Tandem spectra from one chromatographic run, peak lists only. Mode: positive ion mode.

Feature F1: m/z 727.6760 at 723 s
171.0590 ... 48
200.9459 ... 53
226.9509 ... 54
265.9550 ... 48
271.1457 ... 48
281.9280 ... 55
283.1320 ... 61
305.8294 ... 54
420.8777 ... 53
430.9095 ... 48
446.1450 ... 52
455.1837 ... 58
461.0263 ... 57
494.5742 ... 65
550.9255 ... 48
660.8102 ... 61
663.4366 ... 49
685.4358 ... 100
686.4356 ... 57
724.4957 ... 53
724.5868 ... 59
725.4841 ... 63

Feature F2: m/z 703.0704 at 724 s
135.0075 ... 6
158.9639 ... 27
161.0058 ... 8
226.9511 ... 56
294.9417 ... 10
362.9286 ... 59
363.9419 ... 10
430.9157 ... 100
431.9154 ... 18
432.9143 ... 10
469.9324 ... 8
498.9008 ... 30
531.9419 ... 7
566.8907 ... 51
567.8970 ... 8
631.4867 ... 6
634.8721 ... 15
700.3282 ... 7
701.1101 ... 7
701.3618 ... 7
701.4042 ... 12
701.5402 ... 7

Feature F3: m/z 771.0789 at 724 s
120.9846 ... 6
158.9636 ... 19
169.0255 ... 8
181.1258 ... 6
189.0865 ... 6
215.1618 ... 9
226.9500 ... 100
228.9571 ... 8
336.9240 ... 7
362.9250 ... 20
416.9576 ... 7
430.9148 ... 36
498.9041 ... 44
566.8877 ... 10
568.8971 ... 7
625.8699 ... 6
634.8780 ... 18
685.3632 ... 6
702.8604 ... 15
706.6345 ... 18
768.5760 ... 10
769.4716 ... 10

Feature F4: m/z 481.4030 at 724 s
103.9824 ... 45
121.0591 ... 43
209.0479 ... 51
210.0415 ... 45
226.9503 ... 40
227.9453 ... 40
230.1133 ... 43
254.2794 ... 47
259.0799 ... 52
294.9341 ... 44
413.2727 ... 43
415.2975 ... 46
439.2267 ... 42
439.5061 ... 41
441.2982 ... 100
442.2998 ... 44
442.3345 ... 45
443.3025 ... 41
446.2893 ... 43
478.2701 ... 48
478.3267 ... 46
479.2581 ... 69

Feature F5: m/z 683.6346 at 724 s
158.9678 ... 71
199.0894 ... 48
214.1125 ... 53
221.1094 ... 49
225.1692 ... 46
226.9558 ... 87
228.9595 ... 48
243.9452 ... 73
265.2604 ... 66
282.2866 ... 47
287.1410 ... 52
300.2886 ... 49
360.2229 ... 51
362.9254 ... 98
464.2332 ... 57
478.4050 ... 63
613.3436 ... 100
614.3418 ... 64
640.5593 ... 49
650.1678 ... 47
681.3981 ... 66
681.5459 ... 50

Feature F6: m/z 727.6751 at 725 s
119.0834 ... 64
121.0656 ... 28
158.9638 ... 58
166.0741 ... 28
177.0918 ... 31
195.0062 ... 31
226.9503 ... 34
265.9636 ... 30
317.1901 ... 36
349.1914 ... 32
352.9006 ... 31
362.9250 ... 29
374.1650 ... 31
392.8861 ... 30
460.3617 ... 29
524.8243 ... 43
547.4188 ... 29
661.4587 ... 38
681.4710 ... 64
685.4348 ... 100
725.4200 ... 53
725.4545 ... 34

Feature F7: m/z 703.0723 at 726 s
156.9913 ... 6
158.9627 ... 7
175.1427 ... 6
226.9505 ... 78
259.0857 ... 6
292.9890 ... 5
294.9317 ... 7
362.9258 ... 49
430.9146 ... 100
431.9170 ... 6
431.9670 ... 6
498.8980 ... 31
499.9120 ... 10
501.9604 ... 5
566.8868 ... 24
568.8988 ... 9
634.8783 ... 6
639.3994 ... 6
699.4265 ... 5
700.0078 ... 7
701.4010 ... 17
701.5121 ... 5

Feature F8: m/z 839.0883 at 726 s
158.9641 ... 40
162.1257 ... 6
226.9510 ... 100
226.9965 ... 8
242.9326 ... 6
294.9331 ... 11
295.9662 ... 6
362.9251 ... 23
363.9361 ... 12
399.2244 ... 6
430.9145 ... 16
498.9004 ... 17
566.8888 ... 29
634.8782 ... 20
697.4885 ... 7
702.8636 ... 39
706.6297 ... 11
707.6245 ... 7
755.9836 ... 7
771.4835 ... 13
772.5704 ... 8
773.5354 ... 7

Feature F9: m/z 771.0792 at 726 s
122.0986 ... 7
129.9895 ... 7
158.9653 ... 15
190.8988 ... 6
226.9503 ... 100
227.9538 ... 7
253.0683 ... 6
265.9601 ... 12
266.9686 ... 6
270.9658 ... 6
294.9364 ... 9
301.0193 ... 8
362.9262 ... 31
430.9120 ... 34
469.9218 ... 9
498.9012 ... 23
566.8857 ... 19
634.8816 ... 18
706.6312 ... 15
707.6386 ... 12
767.4903 ... 7
767.6367 ... 9

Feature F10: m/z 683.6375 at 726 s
158.9651 ... 68
184.8935 ... 45
207.1330 ... 46
226.9453 ... 100
242.9512 ... 40
243.1218 ... 43
297.2855 ... 39
325.0545 ... 49
405.3019 ... 38
411.1267 ... 56
458.0241 ... 36
459.0083 ... 40
483.2028 ... 55
526.9048 ... 38
550.4171 ... 38
568.3169 ... 42
646.0836 ... 45
665.4545 ... 39
680.4119 ... 39
681.4272 ... 81
681.4777 ... 37
681.5176 ... 47

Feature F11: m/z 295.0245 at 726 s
71.8884 ... 8
90.9781 ... 8
102.0918 ... 7
120.9843 ... 10
134.9980 ... 8
137.9755 ... 9
142.1195 ... 8
158.9645 ... 100
159.9695 ... 9
160.1326 ... 41
161.1317 ... 11
226.9521 ... 77
226.9875 ... 8
279.1424 ... 8
293.0692 ... 9
293.1286 ... 9
293.2151 ... 5
293.2449 ... 22

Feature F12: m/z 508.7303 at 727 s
105.9326 ... 47
136.1096 ... 47
155.1393 ... 80
226.9459 ... 86
228.2339 ... 45
254.1355 ... 45
256.2627 ... 44
256.3078 ... 53
268.3059 ... 52
270.3205 ... 43
284.3013 ... 42
301.9895 ... 42
331.1843 ... 56
353.2655 ... 45
426.8003 ... 53
438.2286 ... 53
440.1408 ... 45
441.2954 ... 100
442.2949 ... 56
464.5099 ... 65
506.5627 ... 74
507.2078 ... 55

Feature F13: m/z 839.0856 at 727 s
139.0454 ... 10
158.9642 ... 25
172.1091 ... 9
226.9507 ... 100
316.9231 ... 8
321.1485 ... 8
345.0050 ... 9
345.1935 ... 8
362.9268 ... 18
430.9147 ... 16
494.5591 ... 10
498.8900 ... 13
566.8925 ... 40
567.9094 ... 18
634.8735 ... 19
702.8568 ... 33
706.6292 ... 11
711.3647 ... 9
770.8511 ... 12
771.4886 ... 20
771.8616 ... 10
773.4801 ... 12

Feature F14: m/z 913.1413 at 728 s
129.9843 ... 5
196.1100 ... 7
217.1002 ... 6
226.9525 ... 27
265.9644 ... 10
300.9669 ... 6
369.9687 ... 7
379.8887 ... 6
431.9265 ... 7
494.5625 ... 100
495.5650 ... 18
496.5764 ... 15
498.8921 ... 6
500.9570 ... 6
573.9789 ... 6
575.2497 ... 13
655.4060 ... 6
682.3840 ... 6
881.0354 ... 6
909.5536 ... 8
909.6401 ... 6
911.5607 ... 6

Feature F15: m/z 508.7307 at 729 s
171.0647 ... 66
202.0822 ... 42
217.1509 ... 45
232.0943 ... 45
239.1460 ... 43
243.9358 ... 47
254.1429 ... 44
256.2634 ... 46
259.0830 ... 43
344.1532 ... 47
356.7269 ... 41
375.1913 ... 46
437.2309 ... 100
441.2969 ... 65
442.2993 ... 68
463.2818 ... 43
473.1276 ... 42
505.3228 ... 48
506.2723 ... 51
506.3307 ... 78
506.5873 ... 48
506.9530 ... 43

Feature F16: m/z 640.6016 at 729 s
60.0162 ... 57
129.9852 ... 51
135.0029 ... 59
156.0781 ... 62
185.0860 ... 55
201.0311 ... 65
226.9532 ... 100
261.1316 ... 46
271.1478 ... 50
283.2674 ... 47
311.3155 ... 57
383.9301 ... 52
448.0731 ... 53
497.2783 ... 48
497.7932 ... 51
498.2742 ... 89
510.5701 ... 50
569.3248 ... 72
571.3434 ... 66
578.3367 ... 49
638.6091 ... 87
638.7045 ... 49

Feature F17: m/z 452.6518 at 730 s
171.0646 ... 62
184.8884 ... 67
185.2051 ... 67
197.0787 ... 58
226.9446 ... 58
256.3106 ... 77
270.1055 ... 56
270.7108 ... 56
281.2977 ... 59
295.0330 ... 84
315.1556 ... 100
319.0032 ... 56
320.8965 ... 74
348.1843 ... 71
363.2879 ... 69
393.2842 ... 58
415.7798 ... 71
419.7652 ... 62
427.2253 ... 55
436.4453 ... 64
450.3247 ... 60
450.9836 ... 64

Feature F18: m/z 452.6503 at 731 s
109.0995 ... 70
181.9510 ... 55
184.8854 ... 54
186.1536 ... 61
231.0916 ... 54
246.9807 ... 56
317.0192 ... 60
349.2017 ... 68
365.1570 ... 57
371.1591 ... 61
388.9747 ... 60
409.3454 ... 73
413.2668 ... 59
413.2999 ... 100
414.7330 ... 57
416.7696 ... 54
419.2469 ... 54
419.7461 ... 67
420.2537 ... 63
424.8098 ... 52
449.2437 ... 54
450.2083 ... 77

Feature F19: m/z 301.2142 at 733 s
67.9276 ... 65
93.0687 ... 47
177.1076 ... 65
184.8906 ... 78
193.0900 ... 77
193.8538 ... 41
232.9750 ... 71
258.1794 ... 38
261.1032 ... 47
279.0550 ... 53
283.1763 ... 100
284.1768 ... 36
299.0642 ... 65
299.1140 ... 46
299.1433 ... 45
299.1766 ... 54
299.2081 ... 90
299.2596 ... 57
299.3017 ... 50

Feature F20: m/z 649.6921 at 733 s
93.0706 ... 24
138.0242 ... 23
211.0539 ... 70
226.9510 ... 100
236.9866 ... 24
242.9248 ... 32
352.2224 ... 25
362.9265 ... 35
365.3330 ... 24
377.2713 ... 28
383.3396 ... 27
407.2803 ... 61
421.2982 ... 28
430.9101 ... 49
464.3325 ... 24
507.1385 ... 26
514.0666 ... 26
547.4062 ... 26
605.2382 ... 26
609.5298 ... 32
647.3363 ... 27
647.4448 ... 27

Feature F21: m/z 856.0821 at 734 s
158.9634 ... 58
224.9709 ... 49
226.9504 ... 100
242.9261 ... 52
243.9345 ... 42
252.8965 ... 65
294.9394 ... 42
377.0920 ... 46
385.1688 ... 42
430.9081 ... 45
439.3701 ... 43
452.5165 ... 42
456.8524 ... 56
494.5687 ... 81
498.8922 ... 64
523.4834 ... 42
556.8617 ... 60
583.9166 ... 73
650.8492 ... 47
651.9105 ... 43
721.5997 ... 42
853.7405 ... 56

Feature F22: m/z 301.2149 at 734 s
131.0752 ... 64
167.0097 ... 62
183.9735 ... 58
184.8827 ... 94
188.9808 ... 51
217.0815 ... 51
229.9482 ... 44
240.2306 ... 44
243.1201 ... 51
246.1854 ... 44
255.1470 ... 63
259.1287 ... 42
261.1375 ... 46
283.1710 ... 100
285.1828 ... 65
299.1429 ... 35
299.1732 ... 35
299.2191 ... 71
299.2592 ... 49
299.3504 ... 38

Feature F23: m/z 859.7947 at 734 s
134.9993 ... 39
158.9619 ... 40
226.9486 ... 71
243.9522 ... 42
265.9620 ... 69
300.9688 ... 34
321.1361 ... 34
362.9290 ... 43
364.2941 ... 47
368.9189 ... 43
430.9155 ... 100
441.2961 ... 56
442.2968 ... 35
452.8661 ... 34
469.9133 ... 39
494.5717 ... 40
538.8978 ... 39
551.3098 ... 39
567.9050 ... 44
727.4773 ... 51
770.8208 ... 34
855.8602 ... 48

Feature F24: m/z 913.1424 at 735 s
158.9618 ... 10
200.9616 ... 10
226.9503 ... 49
265.9607 ... 13
268.9534 ... 9
294.9397 ... 9
298.9702 ... 10
362.9322 ... 23
430.9151 ... 15
447.9024 ... 9
455.3210 ... 9
472.9416 ... 9
494.5620 ... 100
495.5667 ... 43
498.8915 ... 12
538.0114 ... 8
566.8813 ... 18
605.8723 ... 8
644.9079 ... 10
707.6407 ... 9
838.8773 ... 8
882.5551 ... 9

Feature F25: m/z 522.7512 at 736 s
152.1367 ... 30
154.9993 ... 30
205.0914 ... 32
216.9166 ... 47
226.9447 ... 44
270.3166 ... 55
272.2877 ... 30
284.3190 ... 38
384.0657 ... 37
464.5190 ... 87
481.3583 ... 37
485.7760 ... 37
486.2685 ... 32
492.2404 ... 31
519.5586 ... 31
519.8322 ... 32
520.3172 ... 31
520.4114 ... 36
520.5249 ... 36
520.5713 ... 100
520.8200 ... 30
521.2428 ... 39

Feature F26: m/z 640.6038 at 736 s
151.1371 ... 44
200.9553 ... 47
225.2081 ... 52
226.9462 ... 89
227.1201 ... 50
227.9454 ... 44
263.2727 ... 44
265.9603 ... 46
302.9766 ... 44
311.2891 ... 67
362.9196 ... 100
371.1697 ... 55
489.9477 ... 46
553.2983 ... 53
569.3068 ... 46
576.8663 ... 44
586.2947 ... 56
619.6258 ... 44
620.6564 ... 44
638.2820 ... 47
638.5685 ... 52
638.6571 ... 59

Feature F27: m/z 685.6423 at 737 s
77.9431 ... 7
158.9589 ... 12
197.9740 ... 7
199.0897 ... 6
223.0572 ... 5
226.9509 ... 13
242.1648 ... 6
257.0964 ... 6
267.9974 ... 6
344.9837 ... 6
362.9250 ... 10
391.2778 ... 7
412.4832 ... 7
429.0835 ... 6
430.0873 ... 7
430.9184 ... 10
463.2419 ... 6
540.9304 ... 6
573.1785 ... 6
615.9269 ... 5
670.6366 ... 6
683.4321 ... 100

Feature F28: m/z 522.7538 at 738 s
184.8891 ... 62
254.2839 ... 50
265.9688 ... 62
269.3084 ... 58
270.3161 ... 54
282.3167 ... 58
323.0276 ... 52
375.4314 ... 52
386.8600 ... 55
390.1490 ... 62
455.2644 ... 48
456.3349 ... 70
457.2847 ... 55
464.5155 ... 100
468.1840 ... 51
485.2864 ... 55
519.3047 ... 51
519.3455 ... 87
520.3370 ... 52
520.4570 ... 49
520.5716 ... 86
521.1794 ... 76

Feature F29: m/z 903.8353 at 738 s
158.9642 ... 14
226.9492 ... 100
227.9498 ... 13
231.1014 ... 10
265.9663 ... 9
287.9472 ... 9
294.9355 ... 23
362.9229 ... 26
427.8696 ... 9
430.9105 ... 8
463.2162 ... 8
498.8960 ... 15
566.8834 ... 13
570.5046 ... 9
634.8723 ... 24
661.2919 ... 8
702.8581 ... 18
770.8384 ... 21
771.8525 ... 10
838.8381 ... 11
900.7754 ... 9
902.1102 ... 8

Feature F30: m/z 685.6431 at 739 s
159.0036 ... 6
227.0066 ... 20
271.1438 ... 6
299.1342 ... 6
429.1917 ... 9
431.0218 ... 6
664.6077 ... 8
665.6232 ... 12
666.6246 ... 6
682.5474 ... 5
682.6053 ... 7
683.6042 ... 100

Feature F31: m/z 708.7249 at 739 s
227.0056 ... 3
266.0345 ... 3
383.2391 ... 6
433.0236 ... 3
439.3119 ... 22
440.3150 ... 7
495.3895 ... 100
496.3907 ... 32
497.3936 ... 4
551.4646 ... 47
552.4727 ... 19
553.4706 ... 6
554.4747 ... 3
607.5397 ... 22
608.5466 ... 8
609.5500 ... 3
610.5533 ... 3
663.6177 ... 53
664.6235 ... 30
665.6301 ... 6
705.3094 ... 3
706.6985 ... 4

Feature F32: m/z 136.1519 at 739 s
58.9930 ... 15
61.9890 ... 16
81.9716 ... 17
106.0894 ... 29
107.0970 ... 36
108.0912 ... 14
108.1222 ... 17
120.1083 ... 27
121.1175 ... 100
122.1096 ... 12
122.1246 ... 28
122.1414 ... 11
122.8771 ... 11
134.1050 ... 16
134.1673 ... 14

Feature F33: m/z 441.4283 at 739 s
130.0188 ... 55
135.0353 ... 50
169.1255 ... 45
188.1453 ... 38
218.1719 ... 40
227.0080 ... 38
259.1037 ... 44
283.2377 ... 43
289.2267 ... 44
305.0440 ... 36
331.2615 ... 35
371.2636 ... 44
376.3518 ... 40
390.7941 ... 38
399.4246 ... 36
401.3916 ... 52
406.3382 ... 48
421.2701 ... 39
436.2345 ... 34
438.3433 ... 100
438.9193 ... 42
439.3476 ... 33

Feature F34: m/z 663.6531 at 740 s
122.1216 ... 13
159.0068 ... 8
227.0067 ... 55
244.2400 ... 11
309.3835 ... 11
311.3694 ... 11
363.0128 ... 19
383.2326 ... 26
394.2200 ... 8
431.0159 ... 9
439.3127 ... 70
440.3120 ... 9
495.3873 ... 100
495.5491 ... 8
496.3970 ... 33
497.3911 ... 9
551.4583 ... 21
552.4710 ... 12
607.5480 ... 23
608.5479 ... 11
658.4070 ... 8
661.6021 ... 10

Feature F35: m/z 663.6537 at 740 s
177.1819 ... 7
209.2116 ... 9
227.0645 ... 19
257.1294 ... 9
266.1100 ... 7
325.2106 ... 9
327.2365 ... 12
383.3307 ... 12
432.1525 ... 8
439.4274 ... 73
439.4716 ... 19
440.4252 ... 31
495.5150 ... 100
496.5179 ... 37
497.5198 ... 9
551.6097 ... 16
552.5972 ... 19
607.6961 ... 31
608.6961 ... 9
610.7303 ... 9
661.7192 ... 12
661.8214 ... 14

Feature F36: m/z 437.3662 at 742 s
125.0828 ... 40
184.9779 ... 45
188.1995 ... 43
227.0594 ... 51
303.2737 ... 54
331.3401 ... 41
402.4651 ... 37
434.3542 ... 46
434.5101 ... 100
435.4388 ... 42

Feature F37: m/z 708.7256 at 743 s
227.0674 ... 1
363.3533 ... 1
383.3368 ... 3
384.3362 ... 1
439.4241 ... 17
440.4308 ... 5
495.5162 ... 72
496.5196 ... 17
497.5227 ... 5
551.6068 ... 38
552.6110 ... 13
553.6149 ... 4
607.6993 ... 14
608.6981 ... 7
609.7067 ... 1
639.7406 ... 1
663.7913 ... 100
664.7932 ... 44
664.8756 ... 1
665.7958 ... 11
666.7982 ... 2
706.4952 ... 1

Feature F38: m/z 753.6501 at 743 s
93.1115 ... 5
94.1116 ... 29
95.1330 ... 6
169.1326 ... 6
227.0643 ... 10
271.1129 ... 5
344.1581 ... 5
419.4645 ... 10
419.9658 ... 5
431.2064 ... 5
598.6221 ... 5
663.7890 ... 5
683.7797 ... 7
684.7756 ... 5
685.7805 ... 100
686.7833 ... 53
687.7913 ... 11
704.2382 ... 5
711.7329 ... 5
727.8234 ... 5
750.9307 ... 5
751.9113 ... 7

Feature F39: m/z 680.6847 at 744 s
271.1008 ... 4
363.1030 ... 4
429.3096 ... 4
439.4234 ... 20
440.4315 ... 12
441.4289 ... 4
495.5129 ... 93
496.5189 ... 23
497.5259 ... 6
551.6044 ... 28
552.6048 ... 6
607.6953 ... 14
608.7057 ... 4
609.7087 ... 5
613.6439 ... 6
663.7869 ... 100
664.6517 ... 4
664.7900 ... 60
665.7928 ... 18
666.7993 ... 5
678.1000 ... 5
678.8179 ... 6

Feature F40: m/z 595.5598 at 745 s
159.0405 ... 63
183.2233 ... 33
227.0667 ... 70
283.1935 ... 34
295.0826 ... 31
323.0170 ... 33
354.3934 ... 33
363.1020 ... 59
393.0889 ... 35
431.1217 ... 64
440.6550 ... 39
489.4477 ... 34
496.8148 ... 34
510.5531 ... 31
525.5490 ... 100
527.5598 ... 32
539.8674 ... 33
553.7192 ... 96
555.7389 ... 39
592.9312 ... 33
593.6730 ... 53
593.7667 ... 33

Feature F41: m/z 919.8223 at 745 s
227.0641 ... 32
239.2439 ... 6
253.2995 ... 6
257.2256 ... 100
257.2715 ... 11
258.2317 ... 20
259.2060 ... 15
259.2347 ... 11
261.1286 ... 5
261.2601 ... 20
267.0957 ... 6
295.0919 ... 6
363.1050 ... 16
395.1591 ... 7
431.1243 ... 9
509.2095 ... 6
529.3165 ... 6
575.5535 ... 8
652.0531 ... 5
683.5040 ... 6
879.8550 ... 8
918.0287 ... 8

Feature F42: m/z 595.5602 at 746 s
155.1096 ... 31
159.0019 ... 39
198.0235 ... 30
201.0028 ... 30
214.0323 ... 33
227.0050 ... 44
243.1740 ... 30
252.9313 ... 56
295.0076 ... 34
331.2499 ... 35
347.2543 ... 31
431.0193 ... 39
507.7371 ... 35
518.5189 ... 32
524.4535 ... 31
524.9321 ... 33
525.4177 ... 100
553.6051 ... 63
554.5800 ... 48
555.6006 ... 31
557.0254 ... 36
557.1193 ... 31

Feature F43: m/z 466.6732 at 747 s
110.0611 ... 33
130.0139 ... 39
185.0868 ... 34
198.0263 ... 45
227.0050 ... 82
262.9448 ... 37
266.0256 ... 100
284.2560 ... 50
363.0135 ... 36
379.2944 ... 41
384.2906 ... 38
419.1480 ... 33
423.3710 ... 50
431.0270 ... 61
463.3860 ... 48
463.5163 ... 34
463.8898 ... 48
464.2878 ... 59
464.4157 ... 63
464.8582 ... 42
464.8914 ... 50

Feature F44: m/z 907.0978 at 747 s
226.9492 ... 100
227.9574 ... 10
245.1000 ... 7
265.9579 ... 8
323.1118 ... 6
362.9257 ... 31
430.9087 ... 20
430.9774 ... 7
494.5667 ... 17
495.5782 ... 7
498.9093 ... 14
566.8859 ... 12
572.9246 ... 6
634.8783 ... 25
702.8604 ... 14
770.8517 ... 12
771.8611 ... 8
807.7858 ... 6
838.8292 ... 9
903.5792 ... 10
904.5676 ... 18
905.5872 ... 8

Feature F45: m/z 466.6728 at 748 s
114.1310 ... 21
122.0981 ... 29
130.9913 ... 22
158.9605 ... 27
210.2190 ... 25
226.9492 ... 92
242.2808 ... 21
265.9632 ... 100
275.1070 ... 23
283.1746 ... 22
293.1410 ... 23
323.0045 ... 27
382.1559 ... 29
401.9944 ... 21
422.8215 ... 21
430.9196 ... 22
433.7700 ... 22
435.2921 ... 30
463.2784 ... 53
463.7713 ... 43
464.2845 ... 30
464.5302 ... 26

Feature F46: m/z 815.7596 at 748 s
136.1046 ... 12
150.1285 ... 100
158.9605 ... 22
173.1151 ... 12
197.9667 ... 14
200.9791 ... 15
226.9530 ... 39
265.9657 ... 21
270.9780 ... 17
301.1906 ... 14
362.9316 ... 20
388.9261 ... 13
392.9545 ... 15
401.9744 ... 13
405.9974 ... 11
430.9067 ... 12
496.5790 ... 15
517.0839 ... 12
571.3209 ... 13
587.7541 ... 13
650.8282 ... 13
685.4387 ... 13

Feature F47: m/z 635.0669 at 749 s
122.1022 ... 9
125.1105 ... 9
158.9619 ... 52
189.0848 ... 8
201.1648 ... 8
226.9501 ... 100
227.9550 ... 12
265.9535 ... 8
294.9330 ... 21
311.3218 ... 8
362.9254 ... 78
363.9235 ... 12
369.1369 ... 8
371.1619 ... 8
430.9092 ... 88
431.9085 ... 25
479.2409 ... 8
498.9017 ... 28
562.6309 ... 9
569.3073 ... 31
570.3198 ... 14
631.3539 ... 12

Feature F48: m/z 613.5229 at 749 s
136.1090 ... 90
150.1243 ... 78
189.0985 ... 84
198.1203 ... 84
221.1843 ... 100
227.2109 ... 76
252.8830 ... 92
270.9836 ... 88
272.1246 ... 88
281.1719 ... 86
333.2788 ... 80
345.2473 ... 78
361.0774 ... 76
369.9095 ... 84
453.3284 ... 98
458.9797 ... 88
540.2476 ... 94
576.3907 ... 90
597.8773 ... 82
610.3030 ... 100
610.3749 ... 76
611.3300 ... 78

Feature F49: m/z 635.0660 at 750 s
158.9632 ... 27
172.1158 ... 5
226.9503 ... 100
227.9572 ... 9
265.9603 ... 7
277.1821 ... 5
294.9383 ... 20
360.9519 ... 5
362.9241 ... 100
363.9242 ... 13
430.8516 ... 7
430.9141 ... 88
431.9187 ... 12
432.9197 ... 5
498.9036 ... 27
499.8982 ... 7
566.8898 ... 11
567.8995 ... 5
569.3192 ... 12
591.2970 ... 9
633.4426 ... 6
633.5059 ... 8

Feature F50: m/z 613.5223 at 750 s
135.0037 ... 58
195.0985 ... 44
226.9534 ... 89
236.9823 ... 43
239.0943 ... 40
255.2166 ... 43
270.9741 ... 38
281.0430 ... 27
283.2567 ... 37
324.9225 ... 51
362.9283 ... 36
425.1385 ... 40
443.1795 ... 64
449.1598 ... 44
474.9290 ... 79
506.5714 ... 38
519.5685 ... 44
610.3734 ... 42
610.6546 ... 49
611.2557 ... 38
611.3431 ... 100
611.9002 ... 51

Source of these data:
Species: Cyanobacteria
Mass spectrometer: maXis
Study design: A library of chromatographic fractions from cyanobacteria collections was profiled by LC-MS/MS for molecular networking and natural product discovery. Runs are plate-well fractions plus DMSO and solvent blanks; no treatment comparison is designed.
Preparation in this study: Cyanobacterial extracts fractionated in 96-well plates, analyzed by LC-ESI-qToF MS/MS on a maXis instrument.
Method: LC-ESI-qToF MS/MS, maXis
Data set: Cyanobacteria
MassIVE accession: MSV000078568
